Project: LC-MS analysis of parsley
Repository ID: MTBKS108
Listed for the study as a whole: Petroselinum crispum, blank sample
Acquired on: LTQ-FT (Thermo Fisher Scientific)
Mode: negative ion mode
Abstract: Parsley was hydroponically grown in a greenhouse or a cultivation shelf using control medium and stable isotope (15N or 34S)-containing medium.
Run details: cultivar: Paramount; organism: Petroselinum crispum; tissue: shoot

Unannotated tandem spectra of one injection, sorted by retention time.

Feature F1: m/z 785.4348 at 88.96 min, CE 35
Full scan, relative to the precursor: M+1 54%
767.6862	402
764.9394	108
755.3788	151
753.2467	202
749.5126	386
745.0686	404
738.3722	102
736.6285	271
713.4620	107
705.1702	281
700.7060	252
697.3084	216
687.2586	96
637.1478	159
629.6196	177
623.4009	115
621.4691	140
610.2073	96
609.1968	625
603.5151	108
593.4634	95
579.1398	140
493.3681	294
466.3879	115
455.7855	245
455.0640	999
454.2934	925
437.2858	119
431.3452	291
414.2377	475
411.1970	107
311.3789	102
299.1688	115
284.1920	427
252.1952	108
250.7955	100

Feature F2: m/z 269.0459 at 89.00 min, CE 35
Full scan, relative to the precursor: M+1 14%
254.1067	42
253.1346	13
251.1814	174
250.1686	46
241.2137	102
240.2171	17
226.9896	227
226.1196	79
225.0825	999
223.0676	91
214.1403	51
212.8442	15
211.2331	23
210.1588	38
209.0013	32
207.2660	21
202.2073	17
201.1008	267
199.2486	26
197.1530	92
184.9240	23
184.0140	34
183.1648	96
180.8296	93
169.1216	23
161.1171	20
159.0644	30
152.9723	20
151.0643	122
148.9426	252
135.1290	11
117.0635	19
87.0999	12

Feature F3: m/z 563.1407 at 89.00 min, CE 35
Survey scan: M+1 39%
545.4361	11
543.0571	14
535.4542	11
519.5201	16
517.2870	11
513.5052	12
502.7516	14
501.5954	10
443.1272	47
431.1237	169
365.4518	11
349.7407	15
311.1934	22
293.1495	11
269.1329	999

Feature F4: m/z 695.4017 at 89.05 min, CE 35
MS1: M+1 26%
677.2115	36
651.4562	38
649.7377	16
637.5643	10
635.2890	25
630.9941	999
537.3820	16
463.2437	152
445.3683	20
433.2031	17
327.0795	14
279.2931	40
277.3094	11
249.2873	54
227.2252	11

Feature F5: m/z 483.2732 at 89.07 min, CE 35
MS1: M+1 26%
465.4922	64
463.0059	11
453.4575	11
447.4319	15
439.4969	29
437.1065	10
425.3106	15
420.6627	12
409.0215	15
393.4276	12
391.3800	23
379.2694	10
255.2170	999
227.0771	36
153.0389	22

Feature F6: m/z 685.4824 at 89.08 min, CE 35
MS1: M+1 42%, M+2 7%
671.2103	19
670.5024	21
668.2347	27
666.6266	14
647.8790	12
640.1596	189
634.6722	34
623.5207	18
583.0734	13
563.3933	17
552.6537	16
448.2627	42
424.2630	79
423.3068	187
415.0552	34
410.4314	14
405.2845	47
294.2797	19
280.2222	377
279.2070	999
274.2339	15
255.2743	279
250.0843	17
249.3060	17

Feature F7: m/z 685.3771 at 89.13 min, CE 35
667.7565	21
653.4006	17
650.7180	14
648.9561	13
647.3826	14
639.3371	161
638.6796	64
625.6972	16
621.3323	11
597.7772	13
533.3077	12
490.4248	11
429.2248	12
423.2280	147
407.2877	14
405.4480	16
279.2535	999
249.2818	146

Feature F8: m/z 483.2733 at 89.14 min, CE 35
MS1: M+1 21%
465.4787	83
455.1744	15
447.4631	16
439.1869	27
423.4519	32
409.2858	25
399.1827	29
391.2632	18
381.7283	13
313.1613	18
255.2097	999
245.1956	11
227.0439	37
152.9892	49

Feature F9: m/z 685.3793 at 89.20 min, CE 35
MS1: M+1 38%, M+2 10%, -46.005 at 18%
667.4130	26
666.3815	12
639.0418	466
624.8954	24
485.2179	46
423.3300	125
407.1299	15
405.2343	14
389.1514	13
365.4125	11
279.3439	999
255.2901	335
249.2759	181

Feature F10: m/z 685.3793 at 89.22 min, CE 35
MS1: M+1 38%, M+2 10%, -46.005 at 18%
669.4905	11
668.4904	15
667.5654	53
640.1573	152
639.5176	36
621.2015	10
423.3379	119
280.2038	194
279.2578	999
256.1824	45
255.1922	242
250.1959	29
249.2534	18

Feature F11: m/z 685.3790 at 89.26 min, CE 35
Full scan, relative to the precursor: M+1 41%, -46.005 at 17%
667.4142	44
641.1879	12
639.6490	53
638.9908	823
625.4238	19
521.4483	10
485.2802	35
423.2505	144
407.0382	49
393.2677	14
389.0879	26
279.3262	999
255.3170	323
253.1412	11
249.1676	253

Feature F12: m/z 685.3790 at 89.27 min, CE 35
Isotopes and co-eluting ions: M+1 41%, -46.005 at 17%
668.5934	16
654.3244	20
640.0997	108
639.0307	76
622.7559	11
583.5848	10
447.3217	17
429.1857	15
424.4147	33
423.3981	159
413.3265	10
406.9481	13
280.2719	165
279.2761	999
255.3073	321
250.2192	23
249.1999	29

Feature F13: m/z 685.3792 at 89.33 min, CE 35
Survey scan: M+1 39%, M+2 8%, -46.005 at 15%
668.6093	11
667.4442	17
640.1771	222
639.2522	75
486.2108	42
424.2757	18
423.3414	145
280.2568	182
279.2479	999
256.2354	40
255.2883	305
250.3148	57
249.2199	39

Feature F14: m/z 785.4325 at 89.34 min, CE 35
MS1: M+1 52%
767.9048	459
767.2670	366
764.9514	161
761.6857	320
750.0419	160
749.3692	446
740.8461	727
739.4719	611
724.6829	136
722.8729	136
716.8932	145
707.5931	999
671.7068	118
653.8258	281
647.0737	225
623.2446	133
612.5239	149
609.9755	236
609.1912	697
555.3696	126
539.3060	150
531.0173	292
511.5430	233
483.3688	119
475.4504	137
461.5510	138
456.9694	252
455.2542	950
454.4368	888
449.1110	145
440.5283	131
429.0716	549
418.3723	282
327.3921	262
320.1081	301
228.2835	108

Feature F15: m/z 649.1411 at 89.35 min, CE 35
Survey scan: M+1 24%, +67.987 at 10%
631.1630	67
627.3917	18
607.1703	10
605.8033	15
605.1355	999
603.4276	16
602.5448	25
589.4028	20
566.3058	17

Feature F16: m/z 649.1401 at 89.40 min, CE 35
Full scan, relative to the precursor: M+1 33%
631.3389	15
630.4080	17
610.3336	12
605.9149	10
605.1458	999
569.3703	13

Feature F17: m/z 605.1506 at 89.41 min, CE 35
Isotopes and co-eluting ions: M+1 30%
588.4259	19
587.4171	12
569.9141	27
564.3142	869
563.2296	146
562.1741	16
561.3879	14
560.3502	10
546.3217	341
545.2520	55
531.8898	12
474.2186	431
473.1775	184
456.4557	14
455.7144	46
444.2722	69
443.4756	35
342.2902	15
312.2336	46
311.2651	53
271.2054	18
270.0686	907
269.1136	999
228.1674	12
225.0846	13

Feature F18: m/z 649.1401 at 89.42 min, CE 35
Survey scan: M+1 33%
636.1345	66
632.3945	84
631.4644	265
621.3768	35
613.6959	43
606.2505	999
605.5295	296
604.6430	32
603.1594	26
598.2141	46
593.8061	156
592.6565	22
591.4045	73
589.6464	26
587.6927	251
566.9714	44
563.6949	35
551.1978	39
534.5053	42
533.3617	44
527.3775	41
519.0696	21
508.1583	26
480.4257	21
470.3234	32
455.1375	30
454.0459	25
451.3082	36
407.4351	35
393.1841	24
389.3667	43
369.0159	33
337.3950	90
316.1759	36
285.1366	36
211.1848	75

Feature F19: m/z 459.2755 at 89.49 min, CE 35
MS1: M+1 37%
443.3349	47
441.3011	151
417.2390	16
415.4495	105
413.3938	24
412.6805	12
355.4096	22
313.3361	170
253.2261	10
191.1513	14
163.1459	42
144.9949	999

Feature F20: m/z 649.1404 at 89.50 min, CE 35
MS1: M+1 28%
631.4772	13
630.3543	21
605.2287	999
580.3266	17

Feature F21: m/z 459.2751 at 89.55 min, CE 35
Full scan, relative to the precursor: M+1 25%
441.3305	57
414.8375	15
399.2885	23
313.1970	133
253.1601	10
204.9006	17
191.0210	17
163.0187	31
145.0203	999

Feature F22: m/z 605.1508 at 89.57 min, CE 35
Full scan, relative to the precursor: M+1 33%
588.8102	11
587.9828	122
570.5043	50
569.7717	70
564.1845	836
563.0063	163
561.2515	33
560.0944	39
547.4128	13
546.1178	671
545.1032	59
507.5359	19
474.2801	764
473.4767	170
456.0497	21
444.2178	46
443.1962	59
432.2311	33
427.3206	15
423.1615	21
418.4878	31
370.0981	13
341.2679	11
336.0593	11
333.4048	12
312.1132	43
311.1259	32
283.9149	14
271.2004	22
270.1292	971
269.0649	999
265.2740	19
230.8808	13
224.0385	14

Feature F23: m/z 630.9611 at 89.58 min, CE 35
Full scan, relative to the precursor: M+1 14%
613.3139	750
612.3500	288
611.5707	552
601.2009	116
598.3505	97
589.1165	356
586.9450	209
585.4867	494
584.6812	414
574.4343	128
571.3595	139
570.0598	115
563.2711	474
560.8892	154
549.4601	108
540.1008	260
530.4164	164
509.2816	110
504.3851	169
500.4120	233
497.0697	120
474.4516	327
431.0671	999
415.2961	103
381.1202	887
370.4537	396
369.2459	97
353.2332	224
330.9600	784
319.1935	157
297.3589	175
286.2011	134
281.2067	544
279.2286	498
200.1458	385
199.0903	742

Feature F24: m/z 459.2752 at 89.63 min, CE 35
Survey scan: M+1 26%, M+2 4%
443.4596	24
441.3210	70
440.6572	23
415.3768	38
413.0692	13
397.1239	12
313.3411	87
253.2134	16
163.0873	54
144.9271	999

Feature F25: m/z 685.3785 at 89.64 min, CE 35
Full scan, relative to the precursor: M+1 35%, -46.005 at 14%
669.6038	12
668.5883	17
667.5952	17
666.5683	39
664.9704	17
639.1415	368
621.3807	12
566.6982	18
525.8099	16
485.1655	10
447.1476	33
425.2051	40
424.2518	81
423.3455	223
407.2208	29
406.3324	28
405.2591	32
389.0229	19
386.2048	16
279.1781	999
255.2923	389
252.8919	21
249.2302	75

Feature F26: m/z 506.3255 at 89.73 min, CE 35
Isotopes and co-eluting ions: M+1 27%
462.3406	11
281.2730	999
242.1934	18
224.1870	34

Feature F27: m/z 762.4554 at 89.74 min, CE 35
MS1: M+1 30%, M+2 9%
744.0617	45
743.0842	33
726.5178	14
717.3423	12
716.1972	39
703.2308	13
702.3535	999
661.3159	10
657.5403	15
643.1177	17
631.3865	86
584.3805	10
542.7532	11
491.9842	11
443.0595	21
418.4887	16
292.8646	18

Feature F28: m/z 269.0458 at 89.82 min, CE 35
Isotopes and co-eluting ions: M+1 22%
253.7963	30
253.1846	14
251.1094	232
241.9601	19
241.0552	246
227.0208	165
226.1514	134
225.2298	999
214.0225	18
213.1224	19
209.8721	13
209.1852	33
201.0303	329
198.0511	20
196.8977	85
185.0112	102
183.2201	93
181.1546	102
177.1589	23
175.1865	27
169.1676	15
159.0302	25
153.0364	20
151.8965	15
151.0672	125
150.1316	12
148.9893	325
107.1106	12
92.9668	22

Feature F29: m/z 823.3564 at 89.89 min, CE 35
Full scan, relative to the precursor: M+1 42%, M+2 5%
805.4677	14
787.2767	12
786.5184	28
784.9505	10
779.5530	14
778.5682	12
762.3115	17
726.6670	11
712.9918	10
691.4195	380
673.2897	11
585.2966	40
567.3193	19
563.2651	342
545.2015	152
490.1359	17
443.1793	36
431.1099	47
413.4050	12
397.0155	36
323.2986	16
311.1213	45
283.2878	12
269.1475	999
268.1145	33

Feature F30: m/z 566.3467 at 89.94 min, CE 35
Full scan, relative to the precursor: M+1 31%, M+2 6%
506.3108	999

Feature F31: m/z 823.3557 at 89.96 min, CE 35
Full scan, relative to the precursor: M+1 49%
805.2304	46
792.7425	11
787.3989	21
786.3785	45
779.4356	18
776.8163	11
762.2814	21
691.4029	521
673.3062	65
585.3505	75
578.4141	11
567.4052	57
563.1992	445
545.2274	175
527.6339	12
521.3912	15
443.2502	46
430.9960	19
415.3168	12
347.0789	14
311.1610	34
302.3376	15
283.2224	11
269.1168	999
268.1886	29
262.3057	18

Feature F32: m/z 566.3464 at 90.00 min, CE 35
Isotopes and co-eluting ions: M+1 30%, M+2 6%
506.3350	999

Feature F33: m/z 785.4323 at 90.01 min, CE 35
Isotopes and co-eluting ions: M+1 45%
767.7264	72
765.1489	39
749.5452	265
748.7581	127
741.5545	74
739.2852	182
725.4246	66
723.5495	110
719.3555	142
716.8354	42
711.7015	36
707.4681	999
706.8461	382
704.2281	90
689.3110	273
679.2578	36
675.2441	139
609.3087	118
555.6425	134
516.8666	48
511.2781	51
509.3062	73
487.3593	54
481.4881	75
457.1003	144
455.2060	568
454.3309	371
439.2255	121
427.2477	66
413.1853	48
397.0385	172
367.2226	156
357.3193	81
337.4031	36
315.2390	72
221.2461	51

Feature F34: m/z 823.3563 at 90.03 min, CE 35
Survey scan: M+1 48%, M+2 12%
805.6456	54
804.7518	78
800.2237	11
789.5851	16
787.4210	26
786.7204	58
785.9592	23
779.2532	58
776.6446	15
765.2897	11
763.7808	21
762.4816	47
756.9659	23
755.4551	12
738.7908	10
703.0789	11
692.3773	25
691.3149	605
673.4708	45
670.7188	21
659.8392	19
585.3297	70
567.2194	51
563.1600	336
556.5932	18
545.1627	205
506.4613	13
499.3983	12
497.9737	18
493.3713	20
463.3160	14
443.2704	70
431.1687	29
311.0461	44
269.0918	999
268.2679	35

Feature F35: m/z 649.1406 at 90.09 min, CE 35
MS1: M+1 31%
631.5426	51
615.1698	16
606.4333	16
605.2462	999
603.5308	15
589.3886	11
565.0002	28
563.7324	10
519.4327	11

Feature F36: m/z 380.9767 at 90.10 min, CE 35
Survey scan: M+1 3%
374.9293	32
365.3722	56
363.3356	524
362.0997	279
354.6947	47
353.0810	190
348.9786	58
345.3007	51
338.2806	54
337.3547	999
335.3278	77
320.6806	76
319.3618	156
316.9761	42
311.3556	25
295.3441	408
293.2426	32
292.1226	54
281.1428	72
279.2904	36
277.9282	32
273.1297	27
266.0881	27
260.7471	89
255.3094	129
249.2082	89
239.2806	40
232.8486	44
230.9513	63
229.9144	40
227.2138	34
199.2466	27
181.0136	45
169.0066	309
161.1627	25
119.0824	62

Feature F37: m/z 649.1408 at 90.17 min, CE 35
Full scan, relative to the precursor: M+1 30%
630.6531	32
627.0261	13
605.2587	999
586.3693	11
564.5078	13
438.3632	18

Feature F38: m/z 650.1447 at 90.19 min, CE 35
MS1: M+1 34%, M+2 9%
632.5152	104
631.5740	39
629.7233	16
621.0605	14
620.3817	28
613.5893	16
606.1927	999
604.5867	18
603.9849	62
589.9335	21
582.6358	16
547.1342	21
545.1600	16
461.5511	37
442.3002	10
393.0018	16
383.2450	11
337.2585	13
300.3639	17

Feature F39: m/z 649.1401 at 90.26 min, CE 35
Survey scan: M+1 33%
631.4744	18
630.7690	10
612.3771	19
605.1738	999
603.4381	10
602.2761	21
569.5471	11
491.9449	15
369.3393	15
365.2802	11
250.2048	10

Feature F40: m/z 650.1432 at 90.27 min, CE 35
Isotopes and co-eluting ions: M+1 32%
632.4135	181
631.3810	505
629.8536	44
621.4558	33
614.1768	58
613.4879	47
606.3361	999
605.7361	255
604.8207	93
603.2620	165
595.1188	102
591.5747	94
590.3503	44
589.5364	36
585.8480	110
582.1286	116
581.4026	38
577.7934	77
566.2910	25
557.4587	81
547.2995	134
534.2431	86
521.5455	33
489.3707	140
473.6948	50
470.2064	46
447.1133	53
445.9042	40
444.9434	66
439.9000	31
435.2001	39
421.0181	55
381.0889	42
356.2099	66
312.0974	35
228.1259	22
